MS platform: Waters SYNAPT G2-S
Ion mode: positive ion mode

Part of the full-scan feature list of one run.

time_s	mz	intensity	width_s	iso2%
766	483.176	7.0e2	24	-
766	467.203	6.4e2	23	-
766	136.113	6.1e2	84	-
766	149.108	4.7e2	123	-
766	167.118	4.5e2	44	-
766	505.168	4.1e2	72	-
766	227.128	4.0e2	31	-
766	313.163	2.9e2	56	-
766	221.164	2.7e2	59	-
766	767.766	2.1e2	24	-
769	377.120	1.1e3	215	-
769	176.119	7.7e2	112	-
769	224.029	4.7e2	35	-
769	153.102	3.9e2	118	-
769	280.096	3.5e2	48	-
769	134.097	3.1e2	44	-
769	174.102	3.1e2	115	-
769	445.167	2.8e2	44	-
769	126.086	2.4e2	33	-
769	169.133	2.1e2	64	-
769	315.213	1.7e2	36	-
774	123.092	1.5e3	224	-
774	402.355	4.6e2	41	-
774	188.118	4.5e2	28	-
774	562.794	4.4e2	64	-
774	259.115	3.1e2	31	-
774	255.977	2.7e2	31	-
774	184.112	2.4e2	48	-
774	204.150	2.3e2	24	-
774	421.236	2.0e2	16	-
777	333.096	1.4e3	23	-
777	230.248	8.6e2	56	-
777	421.148	8.1e2	33	-
777	179.118	3.5e2	131	-
777	240.004	3.2e2	35	-
777	166.951	2.9e2	20	-
777	217.145	2.9e2	52	-
777	360.362	2.7e2	33	-
777	398.236	2.6e2	31	-
777	218.128	2.5e2	36	-
777	164.144	2.4e2	60	-
777	444.240	1.8e2	31	-
782	111.092	1.2e3	212	-
782	139.098	5.4e2	144	-
782	125.070	4.3e2	28	-
782	166.109	4.1e2	33	-
782	203.130	3.6e2	84	-
782	163.087	2.5e2	179	-
782	353.205	2.4e2	24	-
782	232.169	2.1e2	39	-
786	138.103	1.4e3	232	-
786	103.076	3.6e2	164	-
786	138.092	3.5e2	195	-
786	343.172	2.6e2	59	-
786	631.271	2.4e2	28	-
790	750.777	9.9e2	20	-
790	164.128	9.6e2	25	-
790	245.099	8.7e2	239	-
790	107.061	8.5e2	20	-
790	290.074	8.2e2	196	-
790	255.121	4.7e2	71	-
790	377.211	4.4e2	67	-
790	274.172	3.7e2	52	-
790	318.123	3.7e2	107	-
790	140.082	2.1e2	28	-
794	146.981	1.8e3	132	-
794	387.136	1.5e3	17	-
794	139.915	1.1e3	28	-
794	403.111	1.0e3	17	-
794	315.177	7.7e2	53	-
794	831.685	7.7e2	20	-
794	177.114	6.8e2	68	-
794	109.077	6.5e2	17	-
794	275.890	6.5e2	24	-
794	751.793	5.9e2	25	-
794	593.219	4.8e2	15	-
794	123.941	4.8e2	20	-
794	683.803	4.5e2	20	-
794	292.072	4.4e2	40	-
794	180.114	4.4e2	81	-
794	168.113	4.4e2	84	-
794	533.218	4.3e2	84	-
794	615.823	3.5e2	28	-
794	154.097	3.4e2	59	-
794	509.199	3.2e2	51	-
794	587.247	3.1e2	23	-
794	435.169	3.0e2	25	-
794	609.263	2.9e2	15	-
794	470.804	2.7e2	56	-
797	232.897	1.9e3	17	-
797	834.743	1.8e3	17	-
797	248.870	1.5e3	33	-
797	384.845	1.4e3	17	-
797	452.828	1.3e3	12	-
797	112.897	1.2e3	20	-
797	494.809	1.1e3	12	-
797	264.844	1.1e3	40	-
797	562.799	1.0e3	12	-
797	426.823	1.0e3	28	-
797	740.755	9.9e2	20	-
797	468.806	8.5e2	20	-
797	782.730	8.1e2	12	-
797	756.725	8.1e2	12	-
797	846.698	7.6e2	40	-
797	672.766	7.6e2	17	-
797	604.780	6.8e2	17	-
797	818.675	6.6e2	36	-
797	216.923	6.5e2	36	-
797	826.714	6.5e2	12	-
797	520.818	6.5e2	17	-
797	266.842	5.7e2	20	-
797	522.817	5.2e2	20	-
797	249.048	4.9e2	115	-
797	157.085	4.9e2	28	-
797	108.081	4.9e2	168	-
797	259.916	4.8e2	17	-
797	386.842	4.4e2	40	-
797	192.113	4.2e2	104	-
797	824.708	4.2e2	17	-
797	588.806	4.1e2	53	-
797	190.108	3.9e2	36	-
797	201.112	3.4e2	28	-
797	290.847	3.4e2	28	-
802	206.886	7.0e2	45	-
802	130.065	7.0e2	24	-
802	126.078	5.6e2	24	-
806	132.056	2.7e2	33	-
811	213.889	1.7e3	16	-
811	225.912	1.5e3	20	-
811	133.064	1.2e3	28	-
811	258.862	1.0e3	20	-
811	230.869	5.1e2	20	-
811	155.964	3.6e2	16	-
814	160.965	8.3e2	36	-
814	202.895	4.8e2	33	-
814	177.959	3.4e2	24	-
819	201.887	1.4e3	59	-
819	111.969	1.3e3	33	-
819	139.964	8.2e2	33	-
819	114.964	5.9e2	28	-
819	185.893	5.8e2	36	-
819	112.977	4.8e2	39	-
819	231.894	2.9e2	24	-
822	247.892	1.6e3	43	-
822	279.864	1.4e3	43	-
822	392.814	1.3e3	36	-
822	217.860	8.0e2	39	-
822	219.897	6.8e2	32	-
822	100.933	6.0e2	55	-
822	260.862	5.3e2	28	-
822	104.958	4.5e2	20	-
822	408.787	4.3e2	28	-
822	127.980	3.7e2	41	-
822	325.871	3.5e2	51	-
822	131.975	3.0e2	23	-
822	201.864	2.9e2	52	-
822	146.953	2.8e2	24	-
822	295.837	2.7e2	16	-
822	128.951	2.6e2	62	-
822	221.911	2.5e2	51	-
822	156.965	2.4e2	47	-
822	153.067	1.8e2	35	-
826	275.888	1.7e3	36	-
826	303.883	1.2e3	32	-
826	276.884	1.2e3	39	-
826	135.993	1.2e3	32	-
826	234.862	1.1e3	31	-
826	258.886	9.0e2	36	-
826	149.955	7.1e2	23	-
826	192.922	6.7e2	28	-
826	136.463	4.7e2	23	-
826	348.884	4.2e2	23	-
826	112.979	3.8e2	24	-
826	187.405	3.7e2	24	-
826	127.458	3.5e2	28	-
826	130.978	3.2e2	39	-
826	211.894	3.1e2	20	-
826	157.897	3.0e2	28	-
826	289.913	2.8e2	28	-
826	205.416	2.6e2	16	-
826	277.891	2.6e2	47	-
826	157.962	2.5e2	39	-
830	131.951	2.0e3	28	-
830	196.912	1.6e3	63	-
830	145.930	1.4e3	39	-
830	124.956	1.3e3	44	-
830	411.755	1.2e3	31	-
830	246.862	9.8e2	32	-
830	218.867	8.9e2	44	-
830	322.889	6.8e2	43	-
830	194.119	6.7e2	36	-
830	250.954	5.9e2	24	-
830	219.928	5.8e2	28	-
830	185.891	5.2e2	28	-
830	425.789	5.1e2	24	-
830	131.962	5.1e2	32	-
830	138.960	4.9e2	23	-
830	414.269	4.4e2	76	-
830	396.791	4.4e2	39	-
830	293.854	4.1e2	23	-
